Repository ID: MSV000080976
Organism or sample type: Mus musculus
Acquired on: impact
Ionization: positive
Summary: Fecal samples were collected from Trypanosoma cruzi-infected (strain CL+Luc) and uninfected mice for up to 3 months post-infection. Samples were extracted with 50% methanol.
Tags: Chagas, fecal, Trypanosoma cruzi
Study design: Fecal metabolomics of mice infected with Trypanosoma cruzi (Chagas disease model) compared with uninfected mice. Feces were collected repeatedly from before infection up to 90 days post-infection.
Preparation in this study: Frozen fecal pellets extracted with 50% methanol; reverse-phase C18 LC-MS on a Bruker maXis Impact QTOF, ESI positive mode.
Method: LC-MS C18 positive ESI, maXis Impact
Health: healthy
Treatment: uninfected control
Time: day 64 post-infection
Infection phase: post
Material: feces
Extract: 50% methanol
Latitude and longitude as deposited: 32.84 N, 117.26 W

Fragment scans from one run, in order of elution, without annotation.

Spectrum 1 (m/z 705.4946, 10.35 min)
99.086 : 25
115.080 : 30
117.095 : 72
157.126 : 33
175.136 : 54
233.178 : 24
389.253 : 27
391.233 : 24
409.267 : 21
419.264 : 26
424.276 : 19
431.281 : 18
438.290 : 21
439.281 : 24
447.293 : 37
449.275 : 20
453.295 : 20
467.309 : 22
468.299 : 24
477.305 : 21
497.323 : 24
505.335 : 37
549.365 : 18
563.377 : 36
565.356 : 21
607.402 : 23
621.422 : 35
623.396 : 23
679.462 : 35
681.442 : 22
701.803 : 20
702.141 : 67
702.472 : 100
702.810 : 51
703.144 : 28

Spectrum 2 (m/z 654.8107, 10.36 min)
115.080 : 32
117.096 : 73
157.127 : 41
175.136 : 59
233.179 : 38
313.201 : 35
331.212 : 31
361.222 : 46
366.234 : 37
380.248 : 36
389.253 : 83
395.254 : 49
409.270 : 49
419.263 : 70
424.275 : 60
438.291 : 36
447.295 : 96
453.297 : 62
467.310 : 30
477.305 : 59
482.318 : 42
505.334 : 77
511.338 : 32
535.347 : 59
549.362 : 30
563.379 : 64
593.390 : 67
621.418 : 85
651.430 : 64
651.943 : 59
652.193 : 79
652.442 : 100
652.702 : 30
652.936 : 48
653.181 : 58

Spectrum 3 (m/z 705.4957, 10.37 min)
99.085 : 32
115.080 : 23
117.096 : 100
133.091 : 25
157.108 : 24
157.127 : 44
175.138 : 68
186.128 : 26
233.178 : 34
380.249 : 23
381.241 : 23
389.253 : 38
391.232 : 27
409.268 : 35
410.261 : 23
438.290 : 23
439.283 : 34
447.296 : 55
449.276 : 29
468.303 : 30
497.326 : 31
505.336 : 65
507.318 : 24
555.367 : 25
563.378 : 46
607.402 : 22
621.419 : 56
623.401 : 23
665.447 : 26
679.461 : 39
681.443 : 34
701.807 : 24
702.138 : 73
702.476 : 90
702.810 : 53
703.143 : 23

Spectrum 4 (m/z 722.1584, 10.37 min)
99.085 : 4
117.096 : 9
133.090 : 3
151.090 : 4
157.127 : 4
175.137 : 6
186.129 : 4
233.179 : 3
313.202 : 3
374.229 : 5
377.216 : 4
380.251 : 4
389.253 : 6
403.252 : 4
409.270 : 6
432.274 : 7
435.259 : 3
438.289 : 6
447.296 : 9
461.294 : 7
467.311 : 4
490.316 : 8
491.319 : 3
505.337 : 7
519.337 : 6
548.359 : 5
548.856 : 3
551.342 : 3
563.379 : 6
577.379 : 4
606.399 : 3
609.385 : 4
621.422 : 6
667.427 : 4
679.461 : 6
722.158 : 100

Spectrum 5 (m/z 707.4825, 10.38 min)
99.085 : 3
117.096 : 7
133.090 : 3
157.126 : 4
175.137 : 6
233.179 : 4
380.249 : 4
381.240 : 3
388.246 : 3
389.254 : 7
391.231 : 4
409.269 : 5
410.261 : 5
417.267 : 4
433.277 : 3
438.290 : 4
439.279 : 6
447.293 : 8
449.278 : 3
467.311 : 4
468.302 : 6
496.330 : 3
497.324 : 6
497.825 : 4
505.339 : 6
525.350 : 3
526.345 : 4
563.378 : 7
621.423 : 6
623.404 : 3
679.461 : 6
681.440 : 4
707.482 : 100

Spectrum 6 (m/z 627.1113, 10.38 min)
117.095 : 53
157.126 : 22
175.137 : 52
186.128 : 24
233.179 : 22
313.202 : 42
331.210 : 28
351.227 : 29
371.243 : 35
380.249 : 51
380.752 : 21
389.255 : 83
409.270 : 55
409.773 : 19
438.291 : 53
438.792 : 22
447.296 : 96
448.299 : 30
467.315 : 52
467.814 : 30
496.334 : 35
496.835 : 23
505.337 : 85
525.352 : 22
563.379 : 78
564.382 : 24
621.420 : 79
622.422 : 32
624.091 : 86
624.426 : 100
624.761 : 41
625.094 : 25

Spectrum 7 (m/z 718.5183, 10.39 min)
99.086 : 22
115.081 : 20
117.096 : 41
133.090 : 18
151.090 : 16
157.127 : 20
175.137 : 36
233.179 : 22
377.216 : 21
380.249 : 18
389.252 : 30
403.255 : 26
409.270 : 22
432.273 : 28
435.260 : 17
438.291 : 25
447.294 : 43
461.295 : 31
467.310 : 19
490.316 : 30
490.816 : 16
493.300 : 15
505.336 : 34
519.336 : 28
548.355 : 21
563.378 : 30
577.378 : 15
609.383 : 17
621.421 : 32
667.426 : 25
679.463 : 31
692.470 : 29
692.807 : 22
716.147 : 81
716.480 : 100
716.814 : 74

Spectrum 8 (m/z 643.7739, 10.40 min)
117.096 : 4
175.137 : 3
313.203 : 2
331.212 : 2
373.242 : 3
375.238 : 3
380.250 : 2
389.253 : 5
402.263 : 4
409.270 : 3
431.283 : 4
433.279 : 5
438.292 : 3
447.296 : 6
460.303 : 4
460.805 : 2
467.313 : 3
489.325 : 4
491.320 : 4
505.337 : 6
518.349 : 2
549.363 : 4
563.378 : 5
607.405 : 5
621.421 : 4
640.934 : 3
641.185 : 4
641.439 : 3
641.930 : 3
642.178 : 3
643.773 : 100

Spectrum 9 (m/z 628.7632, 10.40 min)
99.086 : 2
115.080 : 2
117.095 : 4
157.126 : 2
175.137 : 4
186.128 : 2
233.179 : 2
313.202 : 3
331.213 : 3
351.229 : 3
371.242 : 3
380.249 : 4
389.253 : 7
409.271 : 6
409.773 : 2
429.285 : 2
438.292 : 6
438.792 : 3
447.295 : 11
448.299 : 2
467.311 : 5
467.813 : 2
496.334 : 3
496.839 : 2
505.337 : 9
506.341 : 3
525.353 : 3
525.854 : 2
554.376 : 2
563.379 : 7
564.383 : 2
621.422 : 9
622.424 : 2
628.763 : 100

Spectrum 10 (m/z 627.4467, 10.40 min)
115.080 : 18
117.095 : 45
157.109 : 20
175.137 : 32
186.129 : 21
233.179 : 22
313.203 : 21
331.213 : 26
351.228 : 27
371.242 : 25
380.249 : 33
389.253 : 69
390.256 : 17
409.269 : 39
409.771 : 18
438.292 : 50
438.793 : 22
447.296 : 100
448.298 : 23
467.312 : 39
467.814 : 21
496.331 : 31
496.834 : 19
503.321 : 18
505.336 : 73
506.340 : 21
525.355 : 20
554.375 : 17
563.379 : 73
564.382 : 23
621.420 : 82
622.424 : 25
624.090 : 20
624.425 : 36

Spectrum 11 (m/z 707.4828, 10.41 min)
99.086 : 4
117.096 : 7
157.126 : 3
175.137 : 5
186.128 : 4
233.178 : 3
313.200 : 3
371.244 : 3
380.249 : 4
381.239 : 4
389.254 : 6
391.232 : 4
409.271 : 5
410.260 : 6
438.289 : 5
439.281 : 7
447.295 : 9
449.272 : 4
467.312 : 5
468.302 : 7
468.804 : 4
496.329 : 3
497.322 : 7
497.825 : 3
505.337 : 8
507.318 : 3
525.352 : 4
526.343 : 4
555.366 : 4
563.379 : 6
565.358 : 3
621.420 : 7
623.401 : 3
679.463 : 7
681.444 : 4
707.482 : 100

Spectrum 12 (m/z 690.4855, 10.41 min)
99.085 : 33
115.080 : 33
117.096 : 84
157.127 : 32
175.137 : 70
233.179 : 47
347.208 : 31
388.247 : 28
389.254 : 62
405.247 : 42
409.270 : 42
417.268 : 42
438.292 : 41
446.288 : 31
447.295 : 76
463.290 : 44
467.313 : 35
475.311 : 50
504.328 : 28
504.833 : 28
505.337 : 65
521.333 : 33
563.378 : 70
579.373 : 34
621.423 : 57
637.413 : 42
679.463 : 55
680.467 : 34
687.465 : 90
687.802 : 76
688.136 : 53
688.467 : 92
688.719 : 100
688.968 : 83

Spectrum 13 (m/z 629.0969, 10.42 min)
117.095 : 5
157.109 : 2
157.126 : 1
175.137 : 3
186.128 : 2
233.178 : 1
313.201 : 3
331.211 : 3
342.223 : 2
351.228 : 2
371.242 : 3
380.249 : 4
380.752 : 2
389.253 : 8
390.257 : 2
409.270 : 5
409.770 : 3
429.286 : 2
438.290 : 6
438.793 : 2
447.294 : 10
448.297 : 3
467.310 : 5
467.813 : 3
496.332 : 4
496.834 : 2
503.322 : 1
505.335 : 9
506.340 : 2
525.353 : 3
554.372 : 2
563.376 : 8
564.381 : 2
621.419 : 9
622.424 : 3
629.097 : 100

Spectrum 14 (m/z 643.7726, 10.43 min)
117.095 : 4
175.137 : 3
373.239 : 3
375.237 : 4
380.248 : 2
389.253 : 4
402.261 : 4
409.270 : 3
431.283 : 5
431.784 : 2
433.279 : 5
438.290 : 3
447.293 : 6
460.303 : 4
460.804 : 2
467.311 : 3
489.323 : 3
489.825 : 2
491.322 : 4
496.332 : 2
505.337 : 6
518.346 : 2
549.364 : 4
563.378 : 5
607.401 : 4
621.418 : 5
640.932 : 3
641.185 : 4
641.436 : 3
641.688 : 2
641.925 : 6
642.177 : 6
643.773 : 100

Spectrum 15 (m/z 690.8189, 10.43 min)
99.085 : 51
115.080 : 41
117.096 : 89
157.127 : 48
175.137 : 80
233.179 : 45
347.207 : 32
380.248 : 37
388.245 : 39
389.253 : 77
405.249 : 54
409.269 : 45
417.265 : 40
438.290 : 57
446.287 : 61
447.296 : 96
463.289 : 51
467.312 : 47
475.309 : 49
504.327 : 59
505.335 : 84
521.330 : 41
533.349 : 39
562.372 : 37
563.378 : 77
579.371 : 40
621.419 : 75
637.414 : 55
665.444 : 30
679.460 : 92
687.464 : 48
687.802 : 56
688.467 : 77
688.717 : 100
688.969 : 66
689.217 : 50

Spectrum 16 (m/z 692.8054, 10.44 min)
99.086 : 4
117.096 : 7
157.127 : 4
175.136 : 5
186.129 : 4
347.207 : 3
380.250 : 4
388.246 : 4
389.252 : 7
405.248 : 6
409.270 : 5
417.267 : 7
438.290 : 5
438.792 : 3
446.289 : 7
446.792 : 4
447.295 : 10
463.289 : 5
467.311 : 4
475.308 : 7
475.811 : 3
496.332 : 3
504.328 : 5
504.830 : 4
505.335 : 6
521.330 : 4
533.350 : 5
562.372 : 4
563.377 : 7
579.372 : 3
621.419 : 8
637.414 : 5
665.445 : 3
679.462 : 8
680.466 : 3
692.805 : 100

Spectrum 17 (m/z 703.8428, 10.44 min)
99.085 : 22
117.095 : 54
133.090 : 22
157.126 : 24
175.136 : 45
233.179 : 18
313.203 : 20
380.249 : 23
381.241 : 21
389.253 : 33
391.232 : 32
409.269 : 29
410.261 : 31
410.761 : 19
438.290 : 28
439.282 : 35
447.294 : 48
449.274 : 25
467.309 : 32
468.301 : 39
497.323 : 33
505.336 : 42
507.316 : 22
526.344 : 26
555.364 : 20
563.376 : 39
565.357 : 23
621.420 : 44
623.401 : 26
677.795 : 31
678.128 : 28
679.459 : 36
681.443 : 32
701.469 : 85
701.801 : 100
702.137 : 73

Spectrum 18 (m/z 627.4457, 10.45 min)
117.096 : 45
157.108 : 15
157.126 : 14
175.137 : 31
186.128 : 15
233.178 : 22
313.202 : 22
331.214 : 23
351.230 : 22
371.244 : 21
380.249 : 34
380.751 : 14
389.254 : 69
390.258 : 17
409.270 : 46
409.772 : 21
429.286 : 14
438.292 : 47
438.793 : 24
447.295 : 100
448.300 : 23
467.312 : 49
467.814 : 24
496.333 : 36
496.836 : 18
505.337 : 79
506.340 : 23
525.353 : 27
525.855 : 14
554.375 : 18
563.378 : 73
564.383 : 19
621.420 : 78
622.425 : 29

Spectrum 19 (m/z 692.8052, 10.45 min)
99.086 : 3
115.080 : 3
117.095 : 7
133.090 : 3
157.109 : 3
157.126 : 3
175.137 : 5
233.179 : 4
313.202 : 4
351.227 : 3
380.248 : 3
388.247 : 4
389.254 : 7
405.248 : 5
409.270 : 6
417.266 : 5
431.284 : 3
438.291 : 6
446.288 : 8
446.791 : 3
447.295 : 8
463.290 : 5
467.312 : 4
475.310 : 6
504.330 : 5
504.833 : 3
505.336 : 8
533.351 : 5
562.372 : 4
563.377 : 7
579.375 : 4
621.419 : 7
637.416 : 4
679.461 : 7
680.466 : 3
692.807 : 100

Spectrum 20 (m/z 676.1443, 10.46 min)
99.086 : 38
117.096 : 96
157.126 : 49
175.137 : 89
233.178 : 37
361.223 : 41
380.250 : 37
389.252 : 76
395.254 : 40
409.271 : 48
419.265 : 73
424.275 : 53
438.291 : 47
447.295 : 100
453.297 : 53
467.313 : 40
477.305 : 63
482.320 : 43
496.334 : 36
505.337 : 82
511.338 : 51
535.346 : 53
540.358 : 41
563.377 : 74
593.389 : 66
621.420 : 81
651.430 : 52
672.793 : 62
673.126 : 95
673.460 : 57

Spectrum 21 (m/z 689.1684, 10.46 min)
99.086 : 32
115.080 : 30
117.096 : 77
157.126 : 36
175.137 : 68
233.179 : 35
380.248 : 33
388.247 : 33
389.253 : 69
405.247 : 44
409.271 : 46
417.268 : 54
438.290 : 46
446.288 : 56
447.294 : 100
463.290 : 48
467.311 : 38
475.308 : 50
496.330 : 28
504.330 : 53
504.833 : 31
505.335 : 76
521.332 : 39
533.348 : 38
562.373 : 31
563.379 : 61
579.375 : 32
621.421 : 71
637.415 : 43
679.464 : 78
686.796 : 57
687.130 : 58
687.461 : 60

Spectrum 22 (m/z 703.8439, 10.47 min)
115.079 : 21
117.096 : 56
157.126 : 22
175.137 : 39
186.128 : 19
233.179 : 31
380.247 : 25
389.252 : 35
391.236 : 28
409.270 : 29
410.261 : 27
438.289 : 22
439.282 : 30
447.295 : 54
449.273 : 25
467.310 : 23
468.301 : 29
496.332 : 22
497.320 : 28
505.336 : 37
507.315 : 24
526.343 : 30
555.364 : 21
563.378 : 43
565.358 : 21
621.419 : 39
623.401 : 24
677.460 : 27
677.796 : 65
678.132 : 52
678.466 : 22
679.463 : 38
681.442 : 29
701.471 : 89
701.804 : 100
702.136 : 74

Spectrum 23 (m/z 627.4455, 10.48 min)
117.096 : 47
157.109 : 17
175.137 : 35
186.128 : 18
233.178 : 16
313.202 : 27
331.212 : 34
351.227 : 20
371.244 : 28
380.249 : 42
380.751 : 15
389.254 : 82
390.256 : 16
409.269 : 60
409.773 : 22
429.286 : 16
438.289 : 45
438.793 : 30
447.295 : 100
448.297 : 23
467.312 : 42
467.814 : 25
496.332 : 37
496.834 : 22
505.337 : 97
506.340 : 25
525.354 : 24
525.857 : 15
554.374 : 18
563.379 : 82
564.380 : 30
621.420 : 91
622.424 : 31

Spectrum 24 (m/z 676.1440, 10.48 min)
99.086 : 36
117.096 : 82
157.126 : 50
175.137 : 67
233.178 : 36
361.222 : 48
371.245 : 32
380.250 : 42
389.254 : 74
395.253 : 52
409.269 : 48
419.263 : 63
424.275 : 46
433.279 : 32
438.292 : 35
447.294 : 100
453.297 : 51
453.798 : 36
467.311 : 35
477.303 : 61
482.317 : 58
496.333 : 35
505.336 : 88
511.338 : 40
535.349 : 47
563.379 : 75
593.389 : 51
621.418 : 82
651.428 : 62
672.790 : 36
673.122 : 39

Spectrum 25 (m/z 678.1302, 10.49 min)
117.095 : 7
175.137 : 5
313.201 : 4
361.222 : 5
366.233 : 3
371.243 : 3
380.249 : 5
389.254 : 6
395.255 : 6
409.270 : 6
419.264 : 6
424.276 : 7
424.778 : 3
438.290 : 5
447.295 : 10
453.294 : 7
453.798 : 4
467.311 : 5
477.305 : 6
482.315 : 7
496.333 : 4
505.337 : 8
511.338 : 6
535.345 : 5
540.360 : 4
563.379 : 8
593.387 : 5
621.418 : 7
651.429 : 5
675.444 : 4
678.131 : 100

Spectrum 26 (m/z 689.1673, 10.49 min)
99.086 : 30
115.080 : 28
117.096 : 79
157.127 : 32
175.138 : 65
233.178 : 29
371.244 : 26
380.250 : 36
388.246 : 33
389.253 : 60
405.250 : 45
409.269 : 48
417.267 : 49
438.290 : 42
446.289 : 43
447.293 : 70
463.290 : 38
467.309 : 40
475.309 : 50
496.331 : 30
504.330 : 44
505.337 : 74
521.332 : 35
533.352 : 37
562.373 : 28
563.377 : 58
579.373 : 43
621.420 : 60
637.414 : 42
679.461 : 60
686.794 : 78
687.127 : 100
687.463 : 80

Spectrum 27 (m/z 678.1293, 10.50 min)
117.095 : 7
175.137 : 5
351.227 : 3
361.221 : 4
366.233 : 4
380.248 : 4
389.252 : 7
395.254 : 5
409.270 : 6
419.264 : 5
424.274 : 6
424.777 : 4
438.289 : 6
438.793 : 3
447.294 : 9
453.296 : 8
453.797 : 3
467.309 : 5
467.813 : 3
477.305 : 4
482.317 : 6
496.333 : 4
505.335 : 8
511.335 : 5
511.840 : 3
535.346 : 5
540.359 : 4
563.378 : 7
593.388 : 4
621.419 : 8
651.430 : 6
678.129 : 100

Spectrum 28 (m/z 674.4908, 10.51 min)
99.085 : 40
117.095 : 83
157.125 : 39
175.137 : 70
233.178 : 38
351.229 : 38
361.221 : 56
366.233 : 35
371.243 : 34
380.247 : 54
389.252 : 82
395.254 : 59
409.270 : 66
419.264 : 65
424.276 : 71
431.283 : 35
438.291 : 63
447.295 : 100
453.296 : 78
453.797 : 34
467.310 : 58
477.303 : 75
482.316 : 72
482.819 : 38
496.333 : 45
505.335 : 98
511.337 : 58
535.345 : 60
540.358 : 42
563.375 : 82
593.389 : 58
621.421 : 87
651.429 : 69

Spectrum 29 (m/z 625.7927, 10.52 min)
117.095 : 37
157.107 : 22
157.126 : 15
175.137 : 27
186.129 : 19
233.178 : 22
313.200 : 35
331.211 : 29
342.222 : 14
351.228 : 25
371.242 : 26
380.249 : 38
380.749 : 16
389.253 : 84
390.256 : 16
409.270 : 62
409.773 : 18
429.282 : 18
438.291 : 60
438.792 : 26
447.295 : 100
448.297 : 23
467.311 : 49
467.809 : 24
496.332 : 37
496.832 : 18
503.320 : 15
505.335 : 94
506.339 : 25
525.353 : 22
554.372 : 17
563.375 : 74
564.379 : 22
583.396 : 15
621.417 : 87
622.420 : 27

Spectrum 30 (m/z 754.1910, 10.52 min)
87.049 : 33
99.085 : 36
115.079 : 24
117.095 : 100
133.090 : 35
157.126 : 43
175.137 : 72
177.117 : 23
186.128 : 39
233.178 : 47
313.200 : 24
363.200 : 27
389.253 : 43
396.245 : 23
409.270 : 24
425.264 : 36
438.287 : 30
447.294 : 54
454.287 : 25
467.311 : 22
483.303 : 30
491.322 : 25
505.334 : 53
512.326 : 29
563.377 : 43
570.368 : 22
621.418 : 44
653.410 : 26
679.462 : 45
711.449 : 30
725.468 : 23
737.503 : 51
750.500 : 62
750.835 : 63
751.171 : 55
751.504 : 36
